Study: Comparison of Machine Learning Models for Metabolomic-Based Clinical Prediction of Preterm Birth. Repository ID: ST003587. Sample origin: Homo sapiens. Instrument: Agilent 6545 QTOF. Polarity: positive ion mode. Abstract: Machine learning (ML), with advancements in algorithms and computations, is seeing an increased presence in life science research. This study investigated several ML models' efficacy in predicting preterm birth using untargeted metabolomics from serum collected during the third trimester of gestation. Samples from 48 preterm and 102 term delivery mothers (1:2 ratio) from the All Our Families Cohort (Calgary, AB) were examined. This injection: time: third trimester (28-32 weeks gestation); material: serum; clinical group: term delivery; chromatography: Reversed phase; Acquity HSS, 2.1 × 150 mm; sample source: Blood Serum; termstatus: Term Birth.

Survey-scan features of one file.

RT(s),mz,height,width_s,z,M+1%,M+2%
335,239.125,1.1e3,6,-,-,-
335,202.017,5.3e2,3,-,-,-
335,159.065,4.0e2,3,-,-,-
335,252.180,3.8e2,3,-,-,-
336,101.060,1.3e3,6,-,-,-
336,137.054,4.9e2,5,-,-,-
336,197.115,9.5e2,5,-,-,-
337,331.151,4.4e2,2,-,-,-
337,209.093,5.1e2,2,-,-,-
337,611.360,5.0e2,5,-,-,-
337,208.130,5.5e2,9,-,-,-
337,245.174,5.4e2,3,-,-,-
337,307.151,4.7e2,16,-,-,-
338,136.056,6.6e2,4,-,-,-
338,238.142,5.6e2,4,-,-,-
338,345.187,4.7e2,12,-,-,-
338,351.111,4.5e2,3,-,-,-
338,191.127,1.6e3,3,-,-,-
338,99.080,1.6e3,3,-,-,-
338,235.092,1.5e3,4,-,-,-
338,292.070,1.5e3,4,-,-,-
338,172.028,1.2e3,4,-,-,-
338,217.081,1.0e3,4,-,-,-
338,285.065,6.5e2,4,-,-,-
338,71.085,6.5e2,3,-,-,-
338,202.112,5.4e2,2,-,-,-
338,117.091,5.3e2,4,-,-,-
338,109.101,5.0e2,6,-,-,-
338,434.158,4.8e2,1,-,-,-
338,211.100,4.7e2,2,-,-,-
338,156.068,1.0e3,4,-,-,-
338,161.065,7.9e2,4,-,-,-
338,465.199,7.2e2,2,-,-,-
338,218.087,7.0e2,3,-,-,-
338,311.146,4.0e2,14,-,-,-
339,112.990,4.3e2,4,-,-,-
339,225.110,3.4e2,2,-,-,-
339,419.224,4.3e2,10,-,-,-
340,273.120,5.8e2,3,-,-,-
340,222.117,3.7e2,4,-,-,-
340,186.221,9.3e2,4,-,-,-
340,126.549,4.0e2,6,-,-,-
340,167.118,3.7e2,2,-,-,-
340,177.088,1.4e3,4,-,-,-
341,234.112,1.2e3,4,-,-,-
341,235.130,4.2e2,4,-,-,-
341,122.096,5.1e2,11,-,-,-
341,142.122,6.1e2,4,-,-,-
341,239.162,5.3e2,21,-,-,-
341,91.006,4.5e2,9,-,-,-
341,184.206,3.4e2,3,-,-,-
342,205.083,1.2e3,10,-,-,-
342,494.300,4.5e2,9,-,-,-
342,220.130,3.5e2,3,-,-,-
343,475.206,6.5e2,3,-,-,-
343,181.120,5.0e2,4,-,-,-
343,267.156,7.2e2,5,-,-,-
344,207.159,9.9e2,3,-,-,-
344,192.066,4.3e2,2,-,-,-
344,61.508,4.3e2,4,-,-,-
344,99.003,3.6e2,9,-,-,-
344,250.141,4.2e2,5,-,-,-
345,312.216,1.9e3,3,1,24,-
345,280.164,4.0e2,2,-,-,-
345,139.112,3.6e2,5,-,-,-
345,325.161,3.7e2,6,-,-,-
346,227.164,4.3e2,3,-,-,-
346,135.117,4.1e2,3,-,-,-
346,151.070,7.9e2,3,-,-,-
346,153.127,7.6e2,4,-,-,-
346,315.176,4.9e2,4,-,-,-
346,253.140,1.9e3,5,-,-,-
346,263.185,3.8e2,3,-,-,-
347,301.117,9.9e2,3,-,-,-
347,309.226,5.1e2,6,-,-,-
347,463.250,5.1e2,7,-,-,-
347,206.562,4.1e2,3,-,-,-
347,98.984,1.6e3,3,-,-,-
347,155.047,3.5e2,2,-,-,-
347,112.967,3.3e2,2,-,-,-
348,393.179,3.4e2,3,-,-,-
348,310.200,5.8e2,5,-,-,-
348,309.129,6.2e2,4,-,-,-
348,301.161,5.3e2,7,-,-,-
349,537.323,1.6e3,7,-,-,-
349,238.142,5.7e2,4,-,-,-
349,200.128,1.0e3,3,-,-,-
349,123.080,9.3e2,4,-,-,-
349,169.086,3.7e2,11,-,-,-
349,241.140,1.6e3,4,-,-,-
349,274.141,1.5e3,4,-,-,-
349,265.104,8.5e2,3,-,-,-
349,269.099,8.3e2,6,-,-,-
349,203.104,4.3e2,3,-,-,-
350,225.110,6.2e2,5,-,-,-
350,314.231,6.0e2,2,-,-,-
350,299.140,4.7e2,15,-,-,-
350,327.176,4.5e2,4,-,-,-
350,206.115,3.5e2,4,-,-,-
350,311.146,1.4e3,4,-,-,-
350,251.088,1.0e3,7,-,-,-
350,161.065,1.3e3,8,-,-,-
350,112.991,7.1e2,8,-,-,-
350,273.070,4.1e2,4,-,-,-
351,212.098,2.0e3,4,-,-,-
351,229.076,1.6e3,4,-,-,-
351,217.589,8.2e2,4,-,-,-
351,190.001,7.2e2,4,-,-,-
351,403.228,6.7e2,5,-,-,-
351,345.158,6.5e2,3,-,-,-
351,298.173,6.2e2,3,-,-,-
351,327.143,5.3e2,4,-,-,-
351,203.109,4.9e2,4,-,-,-
351,217.087,4.7e2,3,-,-,-
351,469.192,4.6e2,3,-,-,-
351,246.130,4.6e2,4,-,-,-
351,377.047,4.3e2,3,-,-,-
351,140.068,4.3e2,10,-,-,-
351,245.047,4.3e2,3,-,-,-
351,432.163,4.3e2,3,-,-,-
351,333.037,3.8e2,2,-,-,-
351,538.326,3.8e2,7,-,-,-
351,237.061,3.5e2,3,-,-,-
351,186.005,3.5e2,4,-,-,-
351,307.157,2.1e3,3,2,25,-
351,343.067,2.1e3,4,-,-,-
351,313.148,1.8e3,3,2,30,-
351,419.194,1.7e3,3,1,26,-
351,71.086,1.7e3,6,-,-,-
351,235.092,1.6e3,7,-,-,-
351,223.049,1.4e3,3,-,-,-
351,297.062,1.3e3,3,-,-,-
351,219.089,1.2e3,3,2,31,-
351,117.091,1.2e3,4,-,-,-
351,107.966,9.3e2,3,-,-,-
351,360.057,8.1e2,4,-,-,-
351,263.057,7.8e2,3,-,-,-
351,155.038,6.1e2,4,-,-,-
351,334.138,5.3e2,3,-,-,-
351,456.141,4.9e2,4,-,-,-
351,331.617,4.7e2,4,-,-,-
351,533.186,4.3e2,2,-,-,-
351,259.102,4.1e2,5,-,-,-
351,375.004,3.9e2,2,-,-,-
351,312.649,3.8e2,3,-,-,-
351,231.106,3.8e2,2,-,-,-
351,425.212,1.8e3,3,1,25,-
351,281.097,1.6e3,4,-,-,-
351,324.134,1.0e3,3,2,38,-
351,90.976,4.2e2,3,-,-,-
351,279.073,4.1e2,5,-,-,-
351,220.086,3.6e2,3,-,-,-
352,321.121,1.7e3,4,-,-,-
352,149.012,4.6e2,7,-,-,-
352,212.600,3.9e2,2,-,-,-
352,205.083,1.5e3,5,1,18,-
352,237.109,8.9e2,10,-,-,-
352,332.120,6.7e2,3,-,-,-
352,253.103,4.8e2,9,-,-,-
352,189.003,4.5e2,5,-,-,-
352,131.929,4.3e2,4,-,-,-
352,285.065,4.2e2,7,-,-,-
352,350.028,3.6e2,5,-,-,-
352,293.053,3.6e2,3,-,-,-
352,156.051,3.3e2,6,-,-,-
352,203.066,4.1e2,2,-,-,-
352,137.551,3.6e2,6,-,-,-
353,136.056,1.9e3,8,-,-,-
353,329.193,1.5e3,5,-,-,-
353,375.234,1.4e3,9,-,-,-
353,290.044,1.0e3,8,-,-,-
353,144.062,4.4e2,7,-,-,-
353,187.004,3.6e2,6,-,-,-
353,327.177,3.2e2,1,-,-,-
353,172.028,1.7e3,8,-,-,-
353,156.068,1.3e3,8,2,21,-
353,581.349,1.2e3,7,-,-,-
353,241.104,1.6e3,4,-,-,-
353,283.151,1.1e3,9,-,-,-
354,196.131,6.2e2,3,-,-,-
355,179.599,6.1e2,2,-,-,-
355,181.122,4.3e2,3,-,-,-
355,105.051,4.1e2,3,-,-,-
355,345.187,3.4e2,5,-,-,-
355,465.247,5.8e2,3,-,-,-
356,279.156,9.8e2,9,-,-,-
356,161.097,4.7e2,2,-,-,-
356,301.117,1.0e3,4,-,-,-
356,156.138,7.8e2,4,-,-,-
356,279.120,3.4e2,17,-,-,-
356,377.107,3.4e2,2,-,-,-
356,229.141,7.5e2,4,-,-,-
357,273.167,7.4e2,3,-,-,-
357,245.174,3.4e2,2,-,-,-
357,374.214,1.0e3,5,-,-,-
357,233.078,1.3e3,3,-,-,-
357,625.375,7.3e2,7,-,-,-
357,233.114,3.6e2,7,-,-,-
357,551.301,3.5e2,4,-,-,-
358,325.160,3.8e2,13,-,-,-
